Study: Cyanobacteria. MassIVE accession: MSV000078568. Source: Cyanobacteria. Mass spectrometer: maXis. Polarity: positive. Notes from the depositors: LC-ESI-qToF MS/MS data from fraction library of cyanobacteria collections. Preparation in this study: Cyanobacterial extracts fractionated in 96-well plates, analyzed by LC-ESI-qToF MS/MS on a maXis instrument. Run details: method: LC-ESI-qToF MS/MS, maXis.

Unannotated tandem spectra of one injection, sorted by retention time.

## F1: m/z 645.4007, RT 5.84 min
m/z	Height
206.1298	2
207.0983	18
208.1013	4
235.1298	2
246.1202	2
247.1294	40
248.1327	5
317.2079	25
318.2133	11
333.2018	8
334.2082	2
335.2191	100
336.2219	22
351.1824	3

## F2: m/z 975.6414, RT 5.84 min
m/z	Height
251.0961	22
267.0909	13
269.1060	39
333.1724	41
334.1746	19
339.1877	11
351.1832	100
352.1856	10
357.1989	16
369.1947	51
370.1971	11
423.2075	16
463.2363	9
505.2812	20
545.3138	31
547.3196	9
645.3998	19
669.4241	12

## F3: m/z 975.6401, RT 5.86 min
m/z	Height
211.0642	24
229.0768	27
247.0866	14
251.0942	16
287.1150	14
333.1730	48
334.1758	13
339.1898	15
349.1665	15
351.1833	100
352.1860	14
357.1982	18
369.1943	30
383.1721	14
505.2806	32
506.2869	13
545.3149	20
645.4036	17

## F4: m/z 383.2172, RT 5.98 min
m/z	Height
175.0699	10
198.0578	8
211.0750	9
252.1087	21
256.1432	8
259.1259	9
269.1114	13
295.1691	11
296.1768	10
311.1662	10
337.1758	100
338.1797	27
363.1904	13
364.1936	8
365.2079	20
365.2722	12
381.2054	23
383.2181	57

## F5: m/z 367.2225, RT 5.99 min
m/z	Height
105.0764	13
117.0748	10
124.1120	10
147.1163	10
157.1032	11
164.0818	12
241.1165	12
287.1327	18
322.1508	12
331.2486	11
347.2566	13
349.2172	13
350.2352	12
351.2276	14
365.1332	21
365.2066	48
365.2636	13
367.2249	100

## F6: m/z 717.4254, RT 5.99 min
m/z	Height
209.0605	9
211.0691	14
250.1026	9
257.1073	10
264.1123	9
281.1087	9
315.1270	10
337.1781	16
341.1624	10
361.2353	13
363.1944	20
364.1967	11
366.2064	10
375.2142	8
380.2894	13
381.2006	100
382.2057	22
383.2176	23

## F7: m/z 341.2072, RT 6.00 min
m/z	Height
105.0710	5
129.0706	8
143.0852	4
145.1022	4
171.1152	5
173.0933	5
183.1124	5
197.1325	5
209.1318	5
241.1584	4
297.2203	5
303.1041	4
323.1997	4
325.2127	28
326.2139	6
339.1912	36
339.2676	4
341.2076	100

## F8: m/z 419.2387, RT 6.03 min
m/z	Height
91.0501	9
137.0514	9
169.1011	9
179.0676	38
219.0988	100
220.1006	12
247.1281	12
250.1180	9
273.1477	18
288.1465	9
297.9211	9
331.1520	15
341.2079	23
343.2217	10
375.1558	9
383.2911	9
386.2332	9
419.2381	19

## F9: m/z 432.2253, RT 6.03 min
m/z	Height
116.0111	6
127.1143	5
131.0032	6
207.1086	9
214.1121	5
235.0662	6
255.0653	5
288.1330	5
315.6708	7
318.2299	7
333.1816	5
335.2166	13
354.2264	5
357.2069	5
396.2380	5
417.1970	6
430.2553	5
432.2266	100

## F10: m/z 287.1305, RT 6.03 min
m/z	Height
105.0291	8
107.0873	9
107.1037	8
109.1090	8
137.0234	11
139.0323	9
143.0844	9
147.1143	19
155.0466	9
165.1695	9
197.1273	12
215.1396	11
252.1398	9
269.0839	20
281.3322	11
285.1439	8
285.2187	18
287.1313	100

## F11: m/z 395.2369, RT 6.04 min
m/z	Height
93.0743	12
131.0283	12
187.1506	12
203.1428	13
225.0413	12
226.1573	23
228.0760	12
235.1292	80
236.1325	17
249.1469	18
249.1854	22
255.1558	13
287.1346	24
305.1347	19
317.2089	32
361.2343	30
377.1978	16
395.2409	100

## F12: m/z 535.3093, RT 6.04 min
m/z	Height
105.0049	5
129.9892	5
189.0532	5
247.0991	5
287.1308	100
288.1358	24
289.1421	6
303.1083	5
304.9392	5
305.1417	48
306.1461	19
323.1513	12
334.1560	5
432.2459	5
474.2520	5
489.1958	5
501.9427	5
535.3032	7

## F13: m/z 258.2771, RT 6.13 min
m/z	Height
110.0110	6
117.0703	6
149.0950	5
173.1314	6
174.0177	6
176.0901	5
185.1024	8
208.0771	6
210.0888	5
217.0842	6
219.0969	11
230.1034	7
239.1053	6
245.0945	6
256.1408	6
256.2643	12
256.2974	22
258.2785	100

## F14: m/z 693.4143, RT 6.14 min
m/z	Height
190.0975	14
217.1106	9
231.1015	8
335.2173	10
339.1899	10
340.1693	8
341.2075	45
357.1996	26
359.2177	100
360.2244	25
361.2275	9
363.1923	9
365.2077	9
381.2031	15
383.2218	45
384.2199	10
691.4131	9
693.4184	10

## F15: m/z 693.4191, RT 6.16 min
m/z	Height
175.1074	8
190.0964	17
207.0975	5
216.1108	8
219.0962	9
231.1000	14
257.1124	7
285.1440	4
341.2071	27
342.2093	8
357.1986	14
358.1991	5
359.2181	100
360.2218	24
361.2242	4
381.2010	7
383.2179	22
384.2210	11

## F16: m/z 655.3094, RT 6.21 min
m/z	Height
90.9855	8
227.0223	8
301.2173	21
303.2283	8
317.2079	12
318.2121	12
319.2270	8
359.2231	13
363.1866	7
433.2067	8
497.3162	10
534.2308	8
577.2462	8
595.2891	40
596.2991	22
597.3016	8
623.3124	8
655.3130	100

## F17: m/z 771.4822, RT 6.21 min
m/z	Height
144.0805	9
204.1540	8
239.0224	10
241.0792	10
315.1842	13
327.2287	9
339.1518	8
339.1958	8
393.3513	9
408.2466	11
418.2589	9
419.2445	9
420.3047	15
576.5888	9
626.4120	8
685.3676	9
767.0658	10
771.4853	100

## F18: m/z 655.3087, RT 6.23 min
m/z	Height
195.1052	7
213.1522	7
267.1346	7
301.2179	8
301.2290	9
317.2064	9
319.2248	19
331.1953	8
341.2370	7
404.2176	7
453.3744	7
577.2324	11
595.2910	39
596.2984	22
628.3082	11
636.0681	7
638.2952	8
655.3102	100

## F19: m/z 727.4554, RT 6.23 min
m/z	Height
147.0437	8
149.0683	9
161.0264	8
270.0736	8
328.1835	10
341.2076	8
344.1958	8
347.9873	8
366.2008	8
374.2824	8
383.2168	13
389.2596	10
391.2777	11
447.2502	9
462.1893	8
489.2005	10
627.2144	9
727.4608	100

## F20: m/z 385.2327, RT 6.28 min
m/z	Height
216.1126	13
217.0829	100
218.0873	27
253.1575	14
257.1056	11
257.1458	19
258.1581	11
298.1910	50
299.1966	10
338.1815	12
339.1917	89
340.2003	14
356.1925	12
365.3183	11
367.2204	11
375.1775	11
383.2147	27
385.2348	90

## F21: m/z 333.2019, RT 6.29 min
m/z	Height
119.0840	5
135.1267	4
146.9908	4
167.1452	3
199.0702	3
203.1090	5
205.0830	100
206.0877	11
207.1019	7
232.1405	4
247.1239	5
263.2292	5
267.2096	3
306.0493	3
317.2063	9
320.2032	4
331.2211	5
333.2002	7

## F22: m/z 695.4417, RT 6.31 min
m/z	Height
191.0678	57
192.0706	7
217.0875	8
227.0644	10
235.1320	14
339.1903	7
341.2056	18
358.2031	7
359.2188	100
360.2212	23
361.2310	16
367.2229	6
381.2018	23
383.2220	25
384.2212	7
385.2327	21
386.2346	8
693.4155	17

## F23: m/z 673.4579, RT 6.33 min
m/z	Height
149.0944	5
191.0678	46
192.0695	10
205.0880	3
235.1306	14
257.1107	4
335.2189	5
337.2340	46
338.2378	12
341.2091	13
342.2182	3
357.1717	11
359.2188	100
360.2227	24
361.2339	16
362.2277	4
557.3082	3
623.2874	3

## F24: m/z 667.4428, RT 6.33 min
m/z	Height
167.0809	13
191.0671	24
239.0951	59
257.1068	47
269.1023	16
275.1148	25
276.1261	13
335.1901	24
353.1986	100
354.2029	21
357.1761	15
359.2191	29
369.1933	13
371.2090	34
375.1911	14
395.1854	13
536.3283	14
623.2956	14

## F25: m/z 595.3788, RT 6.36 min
m/z	Height
95.0859	4
135.1220	4
137.0957	5
155.0699	5
190.0426	4
192.7824	5
199.1150	4
237.1092	4
261.1857	5
277.1783	5
279.1873	4
297.2401	7
356.9815	4
360.4458	8
407.1441	4
509.2735	5
593.4822	6
595.3809	100

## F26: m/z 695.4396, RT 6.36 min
m/z	Height
177.0530	32
191.0657	36
235.1286	26
239.0897	11
253.1520	11
257.1082	17
275.1087	11
297.1386	11
337.2338	10
343.1479	13
359.2182	55
361.2357	22
381.1993	15
382.2077	18
383.2178	100
384.2207	27
385.2329	45
395.2128	13

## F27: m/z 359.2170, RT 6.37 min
m/z	Height
135.0772	13
179.0686	12
191.0673	100
231.0988	20
232.1431	81
233.1451	15
245.1122	16
249.1433	16
257.1110	77
258.1137	16
264.1290	17
271.1320	12
273.1423	16
274.1888	14
315.1920	15
341.2078	36
343.2203	17
359.2169	38

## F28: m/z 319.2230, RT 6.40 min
m/z	Height
105.0709	8
111.0427	7
117.0678	7
119.0842	8
143.0598	7
145.1012	11
147.1153	7
157.1000	7
185.1493	10
189.1646	13
219.1393	8
223.1732	8
251.1661	7
283.2036	9
301.2166	17
303.2281	18
317.2081	7
319.2227	100

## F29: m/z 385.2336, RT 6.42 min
m/z	Height
177.0517	23
178.0946	17
213.1247	39
214.1258	9
217.1230	12
218.1272	45
219.0978	24
220.1023	14
235.1260	10
258.1565	21
259.1310	32
260.1355	10
299.1614	61
300.1665	19
367.2232	22
368.2266	12
383.2174	11
385.2333	100

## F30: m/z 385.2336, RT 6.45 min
m/z	Height
121.0250	7
173.0918	11
177.0519	8
177.0876	7
178.0981	14
213.1232	19
218.1268	39
219.0994	70
247.1264	9
253.1523	14
259.1286	58
260.1347	17
299.1591	21
327.2322	7
367.2242	35
368.2236	17
383.2152	10
385.2319	100

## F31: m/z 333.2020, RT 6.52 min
m/z	Height
110.0321	12
115.0485	8
119.0167	8
135.1152	8
155.1460	10
204.1113	46
205.0916	10
205.1147	8
207.0992	11
222.2289	8
229.1687	8
245.1147	28
247.1391	8
289.1459	16
298.2239	8
307.1589	22
331.2227	100
333.2014	28

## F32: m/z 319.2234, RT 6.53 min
m/z	Height
113.0653	8
135.1165	9
147.1173	10
149.1310	9
151.1177	8
163.1458	11
180.1465	7
183.1141	8
195.1119	8
203.1792	8
217.1571	9
223.1749	7
247.1788	12
283.2056	13
301.2141	8
302.2178	9
303.2315	22
319.2237	100

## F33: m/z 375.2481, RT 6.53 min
m/z	Height
105.0689	9
155.0047	5
159.1258	8
171.1131	6
173.1290	5
189.0906	5
191.0867	5
207.9942	6
215.0191	5
257.1892	9
271.0887	5
295.2206	6
321.2225	5
355.2202	12
357.1785	6
367.1996	5
373.2347	6
375.2503	100

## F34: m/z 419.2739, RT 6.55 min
m/z	Height
131.0864	7
149.1314	11
163.0535	6
215.0655	6
240.1467	7
254.0617	8
277.1346	7
291.1205	8
293.1310	7
309.0752	6
315.1865	7
332.0128	7
338.2344	8
367.1610	6
371.2224	7
381.1859	6
387.2368	7
419.2762	100

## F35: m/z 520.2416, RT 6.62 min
m/z	Height
143.0857	1
153.0922	1
158.9642	1
172.9792	1
177.1638	1
208.1190	1
211.1543	1
367.2024	1
375.1783	2
389.2140	1
415.1857	1
437.1543	1
465.3515	1
474.8669	1
486.1754	1
498.4832	1
517.3636	1
520.2417	100

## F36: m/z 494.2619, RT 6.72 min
m/z	Height
210.2186	2
226.0635	2
236.0589	3
292.1162	2
305.1302	2
309.2110	2
333.2105	2
344.6608	2
365.1728	2
390.1678	2
401.2016	2
446.8079	2
458.2946	2
463.0792	2
466.2197	3
467.1398	2
491.2915	2
494.2640	100

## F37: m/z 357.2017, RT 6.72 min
m/z	Height
95.0858	10
109.1048	9
151.0317	11
153.0506	9
165.0875	9
177.0532	10
178.0658	9
190.0945	13
191.0692	21
199.1176	9
229.1563	9
231.0921	16
254.2884	9
271.1242	9
326.1671	9
355.1995	11
355.2801	23
357.2021	100

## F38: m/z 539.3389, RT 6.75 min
m/z	Height
132.9935	4
133.0291	8
169.0543	4
183.0991	4
195.0797	4
223.1549	4
254.2105	4
286.3178	4
288.6937	4
289.0692	5
289.1465	100
289.2138	5
290.1503	11
307.1562	99
308.1604	22
309.1723	6
325.1670	20
539.3436	30

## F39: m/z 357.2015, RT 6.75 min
m/z	Height
107.0068	11
149.0534	9
152.0428	9
153.0478	9
177.0525	14
187.0931	9
190.9156	10
191.0697	11
216.1373	9
227.0638	10
228.1869	12
235.1665	9
309.1447	10
316.1408	9
351.1944	9
355.2305	13
355.2858	16
357.2006	100

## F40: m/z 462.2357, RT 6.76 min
m/z	Height
187.1476	3
285.1974	2
291.1613	2
292.1767	4
325.1881	3
326.7026	2
333.2048	4
375.2053	2
386.2968	2
389.3069	2
391.2021	2
443.2805	2
459.4027	2
460.2030	4
460.2366	2
460.2831	4
460.3204	2
462.2368	100

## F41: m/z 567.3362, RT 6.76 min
m/z	Height
95.0857	9
143.0847	9
179.1829	9
189.0447	9
199.1117	10
216.1845	13
223.0509	10
234.2030	9
260.1140	9
289.1506	9
295.1622	100
296.1646	25
307.1562	9
317.1927	11
354.1322	9
439.2042	12
565.3687	10
567.3389	31

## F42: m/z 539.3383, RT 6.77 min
m/z	Height
133.0333	7
156.0966	5
270.3087	5
273.1631	7
280.8848	7
289.1454	70
290.1491	14
291.1471	8
293.1454	6
307.1577	100
307.2075	9
308.1614	10
309.1595	5
325.1668	29
326.1675	11
332.2011	5
397.8001	5
539.3398	19

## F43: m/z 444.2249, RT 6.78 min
m/z	Height
95.0858	5
141.0220	5
185.0462	5
187.0347	10
189.1735	6
201.1617	5
249.1241	5
287.0526	5
287.8085	6
307.1562	6
308.1575	6
409.2308	10
410.2285	19
411.2330	9
440.9330	6
441.2548	6
442.2601	6
444.2256	100

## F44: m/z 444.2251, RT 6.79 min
m/z	Height
148.0767	4
166.0853	4
185.0393	7
186.0470	7
187.0473	6
202.0653	5
260.1320	4
289.1472	4
296.1516	4
307.1569	6
308.1651	5
317.1902	6
319.1499	6
409.2351	9
410.2289	28
411.2314	16
442.2579	10
444.2283	100

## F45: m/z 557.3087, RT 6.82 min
m/z	Height
133.0916	4
216.1853	4
249.1437	3
264.1958	4
287.1513	5
295.1676	4
304.1028	3
308.6945	5
314.1175	3
322.9481	4
329.1511	4
359.2268	3
403.2424	5
458.1638	4
464.8081	4
514.4709	4
554.1088	4
557.3105	100

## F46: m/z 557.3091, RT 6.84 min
m/z	Height
207.0933	3
210.9607	3
232.1304	4
236.1137	3
259.0634	3
270.0534	3
270.3171	4
334.0864	4
373.6764	4
396.2573	4
424.8988	4
464.2317	4
488.7462	3
508.9943	3
535.8689	4
554.2742	6
555.3243	7
557.3105	100

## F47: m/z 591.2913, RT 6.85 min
m/z	Height
100.0952	5
109.0673	8
204.8225	5
247.2083	5
289.2114	5
297.2169	6
297.2443	6
301.1383	5
322.9005	6
334.0391	5
348.2837	5
355.1555	7
384.0469	5
389.8570	7
503.1914	5
540.3381	6
558.6639	5
591.2928	100

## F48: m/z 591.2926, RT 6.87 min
m/z	Height
133.0866	1
146.0724	1
157.0953	1
226.9483	2
253.0809	1
271.1503	1
275.1205	1
279.1771	1
311.2551	1
319.1135	1
337.0762	1
344.1324	1
441.2255	1
465.3346	1
516.4485	1
589.3423	1
589.4214	2
591.2937	100

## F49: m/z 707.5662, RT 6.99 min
m/z	Height
348.2871	35
349.2893	8
382.2721	100
383.2751	21
384.2760	4

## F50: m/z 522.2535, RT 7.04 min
m/z	Height
213.1373	4
227.1689	4
235.1392	4
247.0612	5
313.2880	4
332.2264	6
337.1639	5
337.8440	4
341.1224	4
348.2801	4
349.2874	5
386.1796	4
441.7859	4
470.5009	5
481.3646	6
508.2716	5
520.2426	91
522.2540	100

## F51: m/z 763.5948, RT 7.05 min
m/z	Height
142.0639	11
185.0811	22
219.1003	11
288.9339	10
348.2827	100
349.2866	28
350.2082	31
350.2924	11
351.2102	19
352.2097	14
421.2965	15
436.2826	15
437.3043	10
438.2967	89
439.3020	12
539.2607	10
549.2669	12
689.3531	10

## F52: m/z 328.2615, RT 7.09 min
m/z	Height
95.0840	7
111.0448	7
111.9801	7
114.0919	8
115.0506	8
119.0839	7
121.0598	8
131.0845	12
165.1619	9
181.1200	7
184.1672	7
189.1600	8
290.1604	7
294.2780	100
295.2834	15
296.2857	8
326.3042	20
328.2596	12

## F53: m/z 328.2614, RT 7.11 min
m/z	Height
95.0859	9
105.0600	8
143.1407	7
148.0760	7
185.1710	7
195.0300	8
211.1056	7
237.1183	8
244.8890	8
257.2059	7
289.1500	7
294.1508	8
294.2803	100
295.2834	11
312.2782	7
318.7051	7
326.3022	11
328.2567	10

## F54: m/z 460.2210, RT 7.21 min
m/z	Height
91.0507	1
155.0256	11
156.0302	2
157.0224	3
161.1275	1
204.0182	2
275.1630	1
279.1937	6
292.1634	3
333.2056	2
374.2153	2
378.2305	1
414.2177	4
415.2191	1
416.2089	1
444.2836	1
445.2843	1
460.2238	100

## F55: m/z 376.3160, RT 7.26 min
m/z	Height
118.0717	3
121.1014	3
142.0712	3
145.0977	3
169.1270	3
189.1628	3
217.1634	3
269.1094	3
270.7641	3
291.1662	10
297.1722	6
301.1558	3
307.1084	3
307.1573	3
309.1746	11
310.1645	3
374.2453	18
376.3181	100

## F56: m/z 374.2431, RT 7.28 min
m/z	Height
109.0642	5
119.0840	4
145.0999	4
155.0295	4
159.1219	4
165.0853	4
187.1481	5
204.1740	5
213.1640	4
218.1032	5
291.1650	5
309.1731	6
322.1220	5
333.2053	5
345.2380	5
355.2645	6
365.1810	5
374.2462	100

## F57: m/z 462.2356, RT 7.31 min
m/z	Height
96.0941	4
105.0730	5
109.0281	5
142.0193	4
155.0230	5
224.1275	5
232.1009	4
245.1137	5
278.2144	8
291.0940	4
315.1519	5
334.1967	5
396.2745	5
411.0818	5
432.2386	5
460.2198	11
460.2672	11
462.2384	100

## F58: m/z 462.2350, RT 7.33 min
m/z	Height
201.0459	3
206.1156	5
207.1047	2
207.1261	3
279.1861	3
293.1721	4
302.2650	3
310.1891	4
322.1770	3
337.8586	3
366.8670	3
431.2935	3
444.3175	2
445.8993	3
459.2263	3
460.2172	4
460.2799	2
462.2371	100

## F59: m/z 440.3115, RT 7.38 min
m/z	Height
185.0859	9
198.0868	5
226.1536	5
240.1340	8
296.2003	6
297.2078	27
298.2073	6
312.1916	11
314.2092	6
315.2116	8
326.2103	15
329.1925	7
338.2051	10
361.2321	5
422.3011	10
423.3104	6
438.2973	5
440.3135	100

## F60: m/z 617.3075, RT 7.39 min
m/z	Height
248.1360	9
249.1057	7
264.1309	10
273.1571	7
277.1759	7
289.3576	9
299.1560	8
312.2487	8
320.0784	7
333.2074	7
355.1864	7
373.3503	7
382.2946	8
472.8318	8
557.7812	8
599.3970	8
615.3926	7
617.3110	100

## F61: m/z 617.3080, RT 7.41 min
m/z	Height
176.0559	5
177.0503	7
264.1211	6
277.1352	6
278.0604	6
304.0538	5
319.2278	7
344.1626	7
345.1381	6
362.2377	5
389.2293	6
395.2049	6
400.3096	7
409.2392	5
411.2427	5
542.3027	6
552.0096	6
617.3091	100

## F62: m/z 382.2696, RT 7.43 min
m/z	Height
106.0826	4
124.0299	6
175.1435	4
177.0875	4
178.1007	4
207.1053	4
237.1830	3
259.1265	6
265.1930	4
269.2142	4
299.1597	12
314.9432	3
318.2651	5
334.2786	4
341.1674	4
362.1712	4
367.2248	6
382.2714	100

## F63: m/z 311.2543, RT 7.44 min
m/z	Height
112.9934	9
135.1175	6
147.1138	7
211.0277	7
232.9262	5
242.9961	8
246.9055	6
257.0913	7
269.0999	8
277.2290	8
278.2199	6
285.1143	5
301.2010	6
309.1001	7
309.1329	6
309.2261	8
311.2550	100

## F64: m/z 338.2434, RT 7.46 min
m/z	Height
107.0893	4
109.1048	5
123.0365	3
142.1234	3
184.1594	3
201.1337	4
214.8116	4
223.1285	4
235.1290	31
236.1338	5
263.2354	5
296.6823	3
308.1417	4
310.9462	3
319.2262	3
319.2977	9
336.3238	7
338.2443	100

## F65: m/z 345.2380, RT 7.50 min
m/z	Height
93.0684	24
128.9811	22
135.0801	26
143.0858	23
157.0828	22
173.0473	22
183.1180	22
187.1095	21
202.0518	24
213.0791	23
256.1309	24
307.8618	28
341.1801	100
342.1838	31
343.1773	35
343.2193	39
343.2726	23
345.2363	63

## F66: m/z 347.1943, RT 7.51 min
m/z	Height
131.0807	3
142.1590	3
157.0831	3
210.1870	3
211.1461	3
212.1972	4
216.1498	3
237.1643	3
249.1841	3
261.1085	3
266.1432	3
285.2191	3
286.2174	3
288.9276	3
302.2136	3
345.1708	6
345.2483	4
347.1953	100

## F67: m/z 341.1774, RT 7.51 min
m/z	Height
143.0836	6
165.0223	5
167.0473	8
184.0757	6
205.0593	5
205.1277	5
210.0543	5
211.0630	6
233.0826	6
243.0797	6
267.2061	6
275.2068	5
303.2337	5
306.1082	6
320.1708	6
332.2233	6
339.2444	11
341.1773	100

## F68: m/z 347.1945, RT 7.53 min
m/z	Height
115.0464	2
119.0818	2
131.0854	2
145.1011	2
159.0777	2
199.1516	2
210.1844	2
221.1427	2
239.8973	2
275.1674	2
304.2631	4
305.2664	2
331.3680	2
341.1723	2
344.2308	2
345.1734	2
345.2343	4
347.1963	100

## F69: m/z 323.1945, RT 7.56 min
m/z	Height
108.0575	6
134.8352	5
135.1127	5
142.0878	4
145.1048	5
149.1023	6
158.0123	4
158.1124	5
171.1415	5
189.0094	6
203.1456	5
244.2650	5
291.2054	5
294.2789	9
309.2292	5
321.1574	5
321.2473	14
323.1950	100

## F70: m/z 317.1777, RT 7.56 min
m/z	Height
119.0159	7
123.1204	4
143.0288	4
153.0183	5
153.1590	4
168.0984	5
174.2015	4
175.0194	5
186.1391	4
189.1656	4
217.1340	4
219.0681	4
223.1651	4
226.1743	4
279.2331	8
280.2350	4
292.9641	4
317.1780	100

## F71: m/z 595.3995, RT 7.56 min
m/z	Height
133.0753	4
149.0974	3
261.2434	4
262.1772	3
280.1557	3
291.9531	3
298.2029	3
302.2031	4
316.7255	3
317.1778	100
318.1824	38
319.1777	4
321.2328	3
323.2157	3
333.1707	3
335.1884	40
336.1918	16
383.1313	3

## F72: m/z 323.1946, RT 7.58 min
m/z	Height
95.0818	4
104.9944	4
109.0630	5
125.0579	4
147.1133	4
149.1019	3
149.1384	4
161.0916	3
187.1447	4
221.0724	4
234.1937	4
247.2061	4
261.2235	5
269.2067	4
279.1700	4
294.2786	9
321.1762	11
323.1949	100

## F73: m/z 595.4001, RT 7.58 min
m/z	Height
146.1011	5
191.1493	6
217.0837	4
267.1500	5
295.2742	4
307.2087	5
315.1681	5
317.1776	100
318.1813	18
319.2250	6
323.1954	4
329.9842	4
335.1880	68
336.1873	15
341.1514	4
433.1930	5
458.8308	5
485.2275	4

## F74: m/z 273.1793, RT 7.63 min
m/z	Height
103.0739	7
135.1179	8
136.1215	7
145.1198	7
146.1300	8
151.0682	7
155.0399	9
167.0453	7
168.1068	9
174.9517	7
177.1330	8
192.1729	8
209.0870	8
212.2052	25
229.2194	8
230.2190	41
267.1639	13
273.1819	100
